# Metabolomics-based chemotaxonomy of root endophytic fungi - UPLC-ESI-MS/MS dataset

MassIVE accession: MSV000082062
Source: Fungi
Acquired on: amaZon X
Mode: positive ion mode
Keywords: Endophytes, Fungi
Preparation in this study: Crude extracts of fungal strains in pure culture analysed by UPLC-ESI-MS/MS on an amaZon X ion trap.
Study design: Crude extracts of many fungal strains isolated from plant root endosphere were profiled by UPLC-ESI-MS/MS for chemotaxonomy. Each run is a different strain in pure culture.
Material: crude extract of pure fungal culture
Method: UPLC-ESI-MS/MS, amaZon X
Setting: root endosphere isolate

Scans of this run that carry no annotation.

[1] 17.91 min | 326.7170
<pre>
140.1154;23
155.0216;21
159.0917;32
186.2317;1000
187.2171;153
188.0531;25
194.0847;58
199.1773;22
210.0843;84
250.0697;168
257.1306;35
271.0113;112
281.0530;46
285.0844;53
287.1158;26
289.8970;35
292.2405;25
296.2408;25
299.1326;41
303.1231;25
308.1454;33
316.1781;40
325.1155;24
</pre>

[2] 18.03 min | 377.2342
<pre>
157.1337;107
159.1073;86
171.1008;147
183.0726;213
185.0997;83
197.1005;236
209.0812;93
211.0825;135
213.0983;214
223.1166;163
225.0526;137
237.1251;127
249.0628;112
250.0840;110
251.1726;846
252.1379;334
253.1191;320
269.1874;143
279.2213;150
283.2439;211
293.1637;1000
294.2686;83
296.2018;83
297.2139;310
307.1829;241
308.1818;82
334.1177;94
335.2083;160
</pre>

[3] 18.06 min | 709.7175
<pre>
289.0952;26
447.0385;36
455.2286;38
482.1156;35
522.9281;27
571.1565;27
573.0532;26
607.3510;76
608.1760;23
609.3269;31
631.2599;28
637.3430;51
653.2284;203
653.4214;41
654.2888;44
655.1506;46
662.9800;36
663.4036;216
664.3454;89
665.3023;43
666.7152;25
673.5230;41
691.1519;38
692.7046;37
693.2703;1000
694.2752;425
695.2576;522
707.6042;76
</pre>

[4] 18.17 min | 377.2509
<pre>
155.0215;114
157.1207;114
171.0801;119
183.1154;149
185.0525;92
197.1126;176
198.1360;105
208.1219;71
211.0203;76
213.0903;86
221.0845;65
223.1915;77
249.0721;109
250.0882;132
251.1277;1000
252.1535;195
253.1242;88
254.1693;65
269.1133;70
277.0529;65
293.1884;372
295.0673;84
305.2357;134
306.1842;80
307.1746;107
335.1647;139
361.2568;92
362.2570;118
</pre>

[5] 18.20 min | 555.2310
<pre>
212.9284;332
227.0221;413
247.1155;571
295.8655;330
309.0573;340
311.0218;263
318.1642;246
371.2093;454
385.1464;265
422.1786;267
427.0267;261
449.3658;405
456.1158;237
457.8345;234
462.0536;269
469.1784;238
489.0219;1000
490.4592;288
507.5844;391
511.0816;434
515.5535;453
533.3868;241
533.6312;279
534.7559;229
536.3317;327
537.1686;484
539.0104;351
550.5219;292
</pre>

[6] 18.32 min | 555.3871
<pre>
371.0845;420
372.0531;436
396.1468;350
424.9294;353
433.2008;319
447.8036;416
454.6785;546
455.3255;736
456.1057;896
466.1436;542
480.9606;289
491.1846;397
498.5535;376
499.2719;313
508.1174;417
510.7286;330
511.2215;1000
524.9026;434
526.3373;303
529.1155;397
531.5638;589
532.7411;392
533.2079;849
534.5844;323
535.4464;328
535.9414;304
536.2700;400
552.7740;307
</pre>

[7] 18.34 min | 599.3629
<pre>
306.1156;259
415.2632;233
423.1424;333
444.1473;353
454.7718;236
493.1797;277
500.1686;288
513.3661;276
522.3100;312
527.7174;612
535.9681;389
536.9957;359
538.0859;278
539.0379;305
553.0212;466
554.7122;349
555.0270;645
555.2906;1000
556.2092;491
557.1202;591
557.9926;318
571.3342;347
573.9916;315
575.8033;341
580.7406;346
582.2790;466
588.7021;742
596.7090;284
</pre>

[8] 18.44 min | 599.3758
<pre>
300.1780;533
305.1158;784
321.3134;823
334.0272;788
354.8978;808
358.0219;786
386.9607;465
433.7410;624
438.1781;495
449.2094;652
471.0865;540
471.5237;505
493.3382;518
500.2253;853
510.1468;749
511.4321;512
528.8350;523
539.1156;803
555.2386;999
556.2164;565
564.3899;555
570.4930;493
577.2108;844
577.7145;661
579.3030;507
581.1712;1000
583.2125;730
584.9348;511
</pre>

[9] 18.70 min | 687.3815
<pre>
272.2096;288
361.8704;565
537.2414;279
555.2453;340
580.2106;337
581.2684;492
586.6954;546
589.6472;297
595.8789;600
599.2036;255
606.3453;308
607.8552;603
608.7369;649
611.6476;266
626.8978;236
627.7611;363
632.6106;286
635.2418;245
635.6759;328
639.8813;340
640.4108;868
643.2417;381
663.1176;339
665.1197;391
666.4130;237
666.9473;438
668.3142;778
669.1899;1000
</pre>

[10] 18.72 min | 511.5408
<pre>
256.2251;223
361.8584;288
369.4281;235
393.1716;247
428.0218;211
435.1299;420
437.8048;276
448.0350;314
451.0662;530
453.1900;199
460.2101;259
463.8654;195
467.2615;226
477.0371;192
477.8980;316
482.5238;199
483.9519;211
487.7227;360
489.0403;248
491.1804;279
492.6770;304
493.5948;254
493.9486;423
494.1529;262
495.1123;1000
497.9466;304
501.1183;252
503.9460;199
</pre>

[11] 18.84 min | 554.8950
<pre>
216.9596;346
273.1468;371
319.7090;454
362.8217;773
389.2407;509
423.2554;1000
434.0566;922
451.1784;349
464.0842;404
473.5338;344
491.2143;768
494.6842;482
495.7405;347
496.2034;342
498.2122;468
499.2737;355
508.6651;859
509.9330;456
513.8618;746
516.7101;490
517.9283;335
524.2024;375
531.8755;405
533.4282;545
539.0416;838
550.6163;343
552.3224;365
552.7103;665
</pre>

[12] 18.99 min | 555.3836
<pre>
156.0529;436
257.1306;419
362.9225;805
363.7717;511
392.3051;413
437.2873;1000
449.2343;716
454.8970;427
469.7783;473
474.0359;533
491.8389;819
495.2391;398
495.7533;625
496.0768;972
499.5273;394
507.5042;509
507.9286;931
508.9281;561
509.7501;607
510.9759;521
511.2409;726
518.5549;634
522.4191;465
525.6168;472
526.8030;546
529.9030;645
534.5770;415
542.3342;424
</pre>

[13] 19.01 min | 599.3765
<pre>
297.1157;389
349.0530;394
358.9907;378
430.8083;444
441.2409;385
467.2639;686
473.2407;731
478.0219;442
493.2489;929
505.2717;506
507.7719;780
518.2408;391
530.6786;509
535.4283;342
538.1783;593
541.4601;500
550.3344;477
551.8165;613
553.3553;434
555.0820;628
555.2997;937
556.2726;1000
559.8337;593
562.6406;612
567.1492;432
572.6338;358
574.9629;350
583.9592;559
</pre>

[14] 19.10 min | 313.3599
<pre>
105.1155;311
109.0604;426
109.9893;95
122.9861;421
125.0169;61
135.1366;324
139.0214;374
151.0215;437
159.1754;115
187.0216;132
191.0842;416
219.0995;478
224.9891;90
228.1467;412
229.0237;295
231.0835;98
237.1778;190
238.1158;177
239.2094;144
254.1784;319
255.0194;83
256.8973;337
257.2570;590
267.1351;1000
295.2407;270
296.3444;544
297.1506;356
297.3088;114
</pre>

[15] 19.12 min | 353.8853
<pre>
121.0529;49
126.9598;33
165.0508;571
165.9982;64
183.1258;33
214.9641;944
215.9723;229
216.9348;171
239.0843;32
242.2090;45
252.0920;32
255.0091;34
259.0844;42
275.0216;46
276.3042;34
285.0033;1000
285.9658;101
286.1121;65
286.9033;178
309.1155;48
321.0229;217
321.8045;44
322.9598;32
325.7092;41
332.9615;45
335.1913;78
337.2347;98
338.8340;41
</pre>

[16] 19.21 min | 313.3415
<pre>
103.0845;162
107.1468;777
108.8948;101
109.0881;54
122.0194;117
122.9591;641
123.9886;395
149.8279;448
173.0843;477
177.0479;58
187.0478;74
201.1128;763
211.0516;105
212.9901;209
219.1768;116
221.1464;500
225.1136;113
257.0845;750
258.1550;1000
267.0843;434
296.1470;362
298.0226;318
</pre>

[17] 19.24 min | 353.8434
<pre>
160.9229;77
165.0065;748
165.9948;188
187.0842;60
194.9288;94
214.9453;994
215.0325;142
215.9718;104
216.9726;204
223.0530;76
241.0179;103
247.2094;29
252.9570;76
253.1930;31
257.0850;100
261.0218;48
283.7409;45
285.0430;1000
286.0104;209
286.9076;205
293.0314;33
311.0778;46
313.0217;37
321.0694;268
322.1041;61
323.1154;53
328.7758;40
337.2747;101
</pre>

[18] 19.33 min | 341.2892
<pre>
108.9276;224
109.1284;65
110.9809;601
121.1155;680
129.0217;462
179.0515;70
185.0843;819
222.0843;674
229.1154;160
243.0502;107
249.2716;190
254.2094;322
255.1762;94
265.1146;375
265.3279;223
267.0534;263
285.2401;188
290.8980;576
295.2094;453
301.0214;66
314.2095;229
316.8972;168
320.7409;156
321.2361;1000
322.1776;108
324.2350;43
329.0211;104
</pre>
